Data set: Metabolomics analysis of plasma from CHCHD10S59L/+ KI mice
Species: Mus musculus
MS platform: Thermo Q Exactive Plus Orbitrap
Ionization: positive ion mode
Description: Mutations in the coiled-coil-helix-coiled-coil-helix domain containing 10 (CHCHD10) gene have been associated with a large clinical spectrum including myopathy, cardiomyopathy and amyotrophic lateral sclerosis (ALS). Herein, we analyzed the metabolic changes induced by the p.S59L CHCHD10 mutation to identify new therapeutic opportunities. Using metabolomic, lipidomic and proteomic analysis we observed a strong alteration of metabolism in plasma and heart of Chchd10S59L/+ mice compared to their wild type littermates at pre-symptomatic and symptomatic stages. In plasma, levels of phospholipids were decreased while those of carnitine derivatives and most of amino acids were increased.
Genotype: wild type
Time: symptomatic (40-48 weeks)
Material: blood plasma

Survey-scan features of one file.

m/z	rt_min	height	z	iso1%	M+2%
530.349	1.18	1.1e7	1	35	9
335.186	1.18	4.7e6	1	22	-
445.369	1.18	2.7e6	1	28	-
502.318	1.19	2.0e8	1	33	6
133.101	1.19	5.9e7	-	-	-
270.171	1.19	8.8e6	1	12	-
351.181	1.19	7.2e6	1	27	-
91.055	1.19	7.0e6	-	-	-
252.160	1.19	6.0e6	1	16	-
303.233	1.19	5.7e6	1	22	-
127.076	1.19	3.5e6	-	-	-
217.123	1.19	3.4e6	1	14	-
235.133	1.19	3.4e6	1	17	-
297.243	1.19	2.6e6	-	-	-
353.197	1.19	1.8e7	1	23	4
256.155	1.19	3.4e6	1	15	-
638.517	1.19	2.8e6	1	48	-
238.144	1.19	2.8e6	-	-	-
501.286	1.20	6.0e6	-	-	-
422.401	1.20	3.0e6	1	30	-
410.401	1.20	2.7e6	1	28	-
359.222	1.20	2.6e6	-	-	-
208.170	1.20	6.5e6	1	13	-
193.159	1.20	4.7e6	-	-	-
81.071	1.20	4.4e6	-	-	-
340.359	1.20	3.0e6	-	-	-
301.217	1.20	3.0e6	-	-	-
338.343	1.21	8.5e7	1	24	2
226.181	1.21	3.2e7	1	15	-
401.343	1.21	2.6e7	1	28	6
244.191	1.21	1.8e7	1	16	-
312.327	1.21	1.5e7	1	21	-
175.148	1.21	4.6e6	-	-	-
117.070	1.21	4.2e6	-	-	-
393.287	1.21	9.6e7	1	22	3
376.260	1.21	9.2e7	1	22	4
228.196	1.21	3.5e7	1	14	-
310.311	1.21	1.0e7	1	22	-
209.154	1.21	9.2e6	1	16	-
95.086	1.21	8.8e6	-	-	-
173.133	1.21	7.4e6	1	18	-
317.212	1.21	5.0e6	-	-	-
619.615	1.21	4.9e6	1	51	-
421.319	1.21	3.7e6	1	32	-
352.249	1.21	3.6e6	-	-	-
198.186	1.21	9.2e6	-	-	-
191.143	1.21	7.0e6	-	-	-
137.096	1.21	7.0e6	-	-	-
163.148	1.21	5.6e6	-	-	-
211.170	1.21	4.2e6	-	-	-
131.086	1.21	3.1e6	-	-	-
79.055	1.22	4.1e6	-	-	-
284.295	1.22	1.9e8	1	19	2
265.253	1.22	5.7e7	1	20	2
247.243	1.22	1.8e7	-	-	-
149.133	1.22	5.4e6	-	-	-
354.338	1.22	3.8e6	1	39	-
181.159	1.22	3.7e6	-	-	-
398.243	1.22	2.8e6	-	-	-
282.280	1.23	2.3e9	1	20	2
352.322	1.23	1.8e7	1	27	-
565.568	1.23	7.9e6	1	48	-
226.217	1.23	4.3e6	-	-	-
563.553	1.23	5.8e7	1	40	-
611.538	1.23	1.9e7	1	42	11
537.537	1.23	1.8e7	1	36	-
93.071	1.23	1.4e7	1	11	-
200.165	1.23	1.2e7	1	11	-
105.070	1.23	1.0e7	1	11	-
165.128	1.23	8.1e6	-	-	-
216.160	1.23	6.3e6	-	-	-
83.086	1.23	5.4e6	-	-	-
212.201	1.23	4.8e6	-	-	-
127.112	1.23	4.1e6	-	-	-
240.233	1.23	4.0e6	-	-	-
163.112	1.23	3.5e6	-	-	-
370.333	1.23	2.7e6	-	-	-
181.123	1.23	2.6e6	-	-	-
368.244	1.23	2.5e6	-	-	-
172.134	1.24	3.3e8	1	10	-
170.118	1.24	1.8e8	1	10	-
109.102	1.24	1.6e8	1	10	1
188.129	1.24	1.4e8	1	10	-
153.091	1.24	7.8e7	1	10	-
135.081	1.24	7.2e7	1	11	-
142.123	1.24	6.2e7	1	8	-
125.097	1.24	4.8e7	1	9	-
659.523	1.24	3.1e7	1	42	12
118.066	1.24	2.8e7	-	-	-
152.107	1.24	2.8e7	-	-	-
171.102	1.24	2.4e7	1	11	-
137.096	1.24	1.4e7	1	18	-
81.071	1.24	1.4e7	1	8	-
119.086	1.24	1.3e7	1	10	-
117.070	1.24	1.3e7	1	13	-
97.102	1.24	9.7e6	1	9	-
114.092	1.24	7.5e6	-	-	-
561.537	1.24	7.4e6	1	37	-
147.117	1.24	7.3e6	1	18	-
198.149	1.24	6.9e6	-	-	-
501.325	1.24	5.6e6	-	-	-
336.327	1.24	5.5e6	1	28	-
79.055	1.24	5.4e6	-	-	-
375.323	1.24	4.2e6	-	-	-
115.055	1.24	4.0e6	-	-	-
184.170	1.24	3.9e6	-	-	-
128.107	1.24	3.7e6	-	-	-
248.246	1.24	3.7e6	-	-	-
270.280	1.24	2.8e6	-	-	-
85.066	1.24	2.7e6	-	-	-
155.107	1.24	1.2e8	1	10	2
107.086	1.24	3.2e7	1	11	-
173.118	1.24	3.1e7	1	11	11
182.154	1.24	1.3e7	1	11	-
415.213	1.24	7.4e6	1	25	-
210.149	1.24	7.2e6	1	16	-
193.123	1.24	6.3e6	-	-	-
69.071	1.24	3.9e6	-	-	-
124.112	1.24	3.6e6	-	-	-
160.134	1.24	3.2e6	-	-	-
367.249	1.24	2.7e6	-	-	-
256.264	1.25	5.4e8	1	18	1
67.055	1.25	2.1e7	1	8	-
111.081	1.25	1.2e7	1	9	-
91.055	1.25	8.2e6	-	-	-
123.117	1.25	7.5e6	-	-	-
158.118	1.25	6.3e6	-	-	-
141.091	1.25	3.5e6	-	-	-
97.065	1.25	3.3e6	-	-	-
154.123	1.25	3.0e6	-	-	-
141.128	1.25	2.6e6	-	-	-
387.194	1.25	2.0e7	1	18	-
324.291	1.25	5.7e6	1	28	-
297.290	1.25	4.0e6	-	-	-
143.107	1.25	3.2e6	-	-	-
716.451	1.25	2.9e6	-	-	-
119.069	1.25	2.8e6	-	-	-
100.076	1.25	2.6e6	-	-	-
183.138	1.25	5.2e6	-	-	-
139.112	1.25	2.6e6	-	-	-
263.238	1.26	3.9e7	1	22	-
67.055	1.26	1.5e7	-	-	-
121.102	1.26	5.3e6	-	-	-
299.259	1.26	3.8e6	1	25	-
156.139	1.26	1.1e7	1	11	-
245.227	1.26	9.5e6	1	25	-
233.227	1.26	9.1e6	1	22	-
333.301	1.26	2.5e6	-	-	-
298.275	1.27	1.4e8	1	20	2
279.233	1.27	8.3e7	1	18	2
228.233	1.27	2.7e7	1	19	-
339.302	1.27	2.1e7	1	23	-
235.091	1.27	6.1e6	-	-	-
243.211	1.27	3.7e6	-	-	-
296.259	1.27	9.4e8	1	20	2
280.264	1.27	2.4e8	1	20	-
261.222	1.27	1.2e7	1	23	-
251.238	1.27	7.5e6	1	21	-
281.248	1.27	7.4e6	-	-	-
318.241	1.27	7.4e6	1	27	-
282.244	1.27	6.8e6	-	-	-
169.123	1.27	4.8e6	-	-	-
277.101	1.28	2.9e7	1	16	4
200.201	1.28	1.1e7	1	12	-
272.259	1.28	2.7e6	-	-	-
294.128	1.28	3.0e6	-	-	-
377.327	1.29	6.1e6	1	26	-
394.354	1.29	8.3e6	-	-	-
310.238	1.29	8.1e7	1	21	2
292.228	1.29	6.1e7	1	18	-
278.249	1.29	3.0e7	1	18	-
270.243	1.29	2.3e7	1	17	-
293.212	1.29	1.4e7	1	19	-
341.317	1.29	7.9e6	1	24	-
435.396	1.30	2.9e7	1	30	-
268.228	1.30	3.0e6	1	20	-
343.333	1.30	2.9e6	-	-	-
256.228	1.30	2.6e6	-	-	-
380.338	1.30	3.2e6	1	21	-
251.103	1.31	1.4e7	1	13	-
254.212	1.31	1.2e7	1	17	-
458.349	1.31	3.8e6	1	26	-
228.196	1.31	5.6e7	1	14	-
409.380	1.31	1.0e7	1	28	-
175.149	1.31	5.9e6	1	18	-
242.212	1.31	5.0e6	-	-	-
275.201	1.31	4.4e6	-	-	-
251.140	1.31	3.9e6	1	16	20
144.983	1.31	3.4e6	-	-	-
483.381	1.31	2.9e6	-	-	-
254.248	1.32	8.2e6	1	17	-
193.159	1.32	7.4e6	1	17	-
211.170	1.32	5.3e6	1	16	-
251.086	1.32	4.0e6	1	16	-
391.179	1.32	3.3e6	1	24	29
294.244	1.32	1.1e8	1	19	-
312.254	1.32	2.3e7	1	21	-
314.270	1.32	2.2e7	1	20	-
276.233	1.32	1.4e7	1	21	-
240.196	1.32	5.6e6	1	17	-
357.312	1.32	2.7e6	1	25	-
438.380	1.33	1.4e7	1	28	4
277.217	1.33	1.3e7	-	-	-
214.181	1.33	9.8e6	1	13	-
144.139	1.33	9.8e6	1	10	-
328.249	1.33	4.0e6	1	23	-
315.135	1.33	3.8e6	-	-	-
393.195	1.33	1.6e7	1	24	33
179.144	1.33	2.5e6	-	-	-
245.150	1.33	1.0e7	1	11	-
326.233	1.33	5.8e6	1	19	-
182.986	1.33	4.3e6	-	-	-
198.186	1.33	4.1e6	1	17	-
226.181	1.34	5.7e7	1	14	-
200.165	1.34	4.7e7	1	11	-
244.191	1.34	1.9e7	1	13	-
254.095	1.34	1.4e7	1	14	34
180.175	1.34	5.3e6	1	17	-
424.365	1.34	4.6e6	1	24	-
212.165	1.34	2.3e7	1	14	-
183.139	1.34	8.8e6	1	13	-
195.138	1.34	5.6e6	1	14	-
449.375	1.34	4.0e6	1	27	-
316.286	1.35	4.9e6	1	22	-
138.128	1.35	3.1e6	-	-	-
183.150	1.35	2.6e6	-	-	-
502.375	1.35	4.3e6	1	26	-
439.391	1.35	2.9e6	1	28	-
210.149	1.36	4.1e7	1	14	-
228.160	1.36	3.5e7	1	13	-
182.154	1.36	3.3e7	1	10	-
186.149	1.36	2.3e7	1	10	-
202.144	1.36	2.1e7	1	10	-
147.117	1.36	1.5e7	1	10	-
199.145	1.36	1.5e7	1	11	-
181.123	1.36	1.4e7	1	12	-
165.128	1.36	1.4e7	1	14	-
123.117	1.36	6.2e6	1	9	-
163.112	1.36	5.7e6	1	14	-
169.123	1.36	5.4e6	-	-	-
258.171	1.36	3.8e6	1	16	-
151.112	1.36	3.1e6	-	-	-
268.228	1.36	3.0e6	-	-	-
145.102	1.36	2.9e6	-	-	-
198.149	1.36	6.9e7	1	11	2
135.117	1.36	2.1e7	1	12	-
216.160	1.36	6.7e6	1	11	-
181.026	1.36	5.8e6	-	-	-
482.407	1.36	5.2e6	-	-	-
152.144	1.36	4.6e6	-	-	-
153.128	1.36	4.3e6	1	11	-
170.154	1.36	4.0e6	-	-	-
207.160	1.37	4.5e6	-	-	-
191.107	1.37	2.6e6	-	-	-
172.133	1.38	6.1e8	1	10	-
109.102	1.38	2.7e8	1	9	-
155.107	1.38	2.4e8	1	10	-
137.096	1.38	2.4e7	1	9	-
119.086	1.38	1.9e7	1	11	-
171.150	1.38	1.7e7	-	-	-
174.055	1.38	1.2e7	1	12	-
154.123	1.38	1.0e7	1	15	-
127.112	1.38	7.3e6	-	-	-
91.055	1.38	5.7e6	-	-	-
142.123	1.38	8.1e7	1	9	-
173.118	1.38	5.1e7	1	10	-
118.066	1.38	3.2e7	1	10	-
67.055	1.38	3.0e7	1	5	-
125.097	1.38	2.9e7	1	7	-
107.086	1.38	2.9e7	1	8	-
153.091	1.38	2.9e7	1	10	-
81.071	1.38	9.0e6	1	5	-
111.081	1.38	7.1e6	1	6	-
93.071	1.38	6.4e6	-	-	-
184.134	1.38	6.0e6	1	15	-
79.055	1.38	5.2e6	-	-	-
83.086	1.38	4.9e6	-	-	-
71.050	1.38	3.5e6	-	-	-
325.249	1.39	7.1e8	1	20	2
170.118	1.39	4.5e8	1	9	-
188.129	1.39	8.4e7	1	10	-
124.113	1.39	6.9e7	1	8	-
158.118	1.39	5.2e7	1	8	-
95.086	1.39	4.4e7	1	8	-
353.281	1.39	3.1e7	1	21	2
308.223	1.39	2.8e7	1	20	2
381.312	1.39	2.8e7	1	22	4
341.244	1.39	2.7e7	1	19	2
152.107	1.39	2.2e7	1	12	-
141.091	1.39	2.1e7	1	10	-
135.081	1.39	1.8e7	1	10	-
339.265	1.39	1.7e7	1	17	-
290.212	1.39	1.4e7	1	19	-
365.281	1.39	1.3e7	1	23	-
530.316	1.39	1.1e7	1	34	38
273.186	1.39	7.2e6	1	18	-
297.255	1.39	7.0e6	1	22	-
291.196	1.39	6.3e6	1	17	-
117.070	1.39	6.0e6	1	13	55
272.202	1.39	4.6e6	1	21	-
526.433	1.39	4.6e6	1	23	-
171.102	1.39	4.4e6	-	-	-
323.234	1.39	3.9e6	-	-	-
367.297	1.39	3.8e6	1	27	-
351.265	1.39	3.7e6	1	31	-
123.081	1.39	3.3e6	-	-	-
262.217	1.39	3.1e6	1	27	-
223.053	1.40	3.1e6	-	-	-
240.079	1.40	5.6e6	-	-	-
311.234	1.41	6.8e7	1	18	2
339.229	1.41	1.6e7	1	20	-
478.365	1.41	5.1e6	1	27	-
397.271	1.41	3.2e6	1	30	-
625.521	1.41	2.8e6	1	36	-
627.537	1.41	1.6e7	1	43	-
599.505	1.41	2.8e6	1	52	-
327.229	1.42	1.1e7	1	17	-
156.102	1.42	4.7e6	-	-	-
143.107	1.42	3.5e6	-	-	-
343.260	1.44	1.7e7	1	20	3
122.097	1.44	4.1e6	-	-	-
210.111	1.44	4.2e6	-	-	-
160.134	1.45	4.2e7	1	9	-
97.102	1.45	4.1e6	1	9	-
143.107	1.45	8.7e6	1	9	-
116.071	1.47	3.4e6	-	-	-
222.069	1.51	4.5e6	1	13	32
105.034	1.51	5.0e6	1	6	-
180.066	1.51	3.8e6	1	11	-
347.231	1.54	1.0e7	1	22	-
254.095	1.54	1.4e7	1	14	31
370.307	1.55	1.1e7	1	23	3
114.092	1.55	4.3e6	-	-	-
220.119	1.60	4.8e6	1	10	-
356.292	1.60	2.6e6	-	-	-
242.139	1.62	4.1e6	-	-	-
297.218	1.63	4.8e6	1	17	-
201.160	1.63	4.5e6	1	13	-
323.234	1.63	1.1e7	1	20	-
329.244	1.63	4.1e6	1	21	-
146.060	1.64	2.7e7	-	-	-
357.239	1.64	6.3e6	1	19	-
478.365	1.65	3.9e6	1	28	-
386.138	1.65	3.0e6	1	19	30
287.197	1.66	3.5e6	1	15	-
375.179	1.66	2.6e6	1	18	34
113.035	1.67	3.6e6	1	6	-
147.064	1.67	2.7e6	-	-	-
175.087	1.68	6.7e6	-	-	-
381.213	1.68	3.0e6	1	20	-
123.056	1.69	4.8e7	1	6	1
159.052	1.73	4.1e6	1	4	-
139.076	1.74	3.8e6	-	-	-
156.102	1.77	1.8e7	1	9	-
116.071	1.78	3.7e6	-	-	-
97.065	1.78	2.9e6	1	7	-
326.379	1.79	3.0e6	1	22	3
186.113	1.80	9.6e6	1	9	-
153.066	1.85	5.2e6	1	8	-
195.123	1.89	5.8e6	1	9	-
121.040	1.89	3.3e6	1	6	-
61.041	1.91	1.4e8	1	0	-
220.097	1.92	3.0e6	1	12	-
338.051	1.93	3.0e6	-	-	-
172.097	1.97	4.2e6	1	9	-
236.092	1.99	4.0e6	1	15	-
283.176	1.99	3.6e6	1	15	-
410.268	1.99	2.6e6	1	23	-
139.051	2.00	6.3e6	1	8	-
242.076	2.02	2.9e6	1	14	-
240.079	2.02	9.2e6	-	-	-
109.102	2.04	6.0e6	1	9	-
430.128	2.05	1.5e7	1	21	32
172.133	2.05	9.0e6	-	-	-
155.107	2.05	3.7e6	-	-	-
171.149	2.06	1.3e8	1	10	-
214.155	2.06	9.1e7	1	11	-
154.123	2.06	5.7e7	1	10	-
197.129	2.06	1.2e7	1	11	-
367.271	2.06	4.1e6	-	-	-
199.181	2.06	3.8e6	-	-	-
137.096	2.08	3.5e6	1	12	-
239.149	2.12	2.5e7	1	12	1
256.176	2.12	3.3e6	1	13	-
284.207	2.12	2.6e6	-	-	-
480.279	2.13	2.8e6	1	32	-
285.182	2.17	4.2e6	1	15	-
375.211	2.20	2.1e7	1	23	3
176.129	2.20	6.3e6	1	9	-
158.118	2.20	6.2e6	1	9	-
141.091	2.20	9.4e6	1	9	-
137.046	2.22	8.4e6	1	7	-
154.050	2.22	8.1e6	1	7	-
136.040	2.22	5.3e6	-	-	-
153.066	2.22	2.1e7	1	8	-
137.046	2.24	7.5e6	-	-	-
157.134	2.28	1.5e7	1	9	-
357.213	2.28	3.3e6	-	-	-
74.097	2.29	3.1e6	-	-	-
140.107	2.29	5.9e6	1	9	-
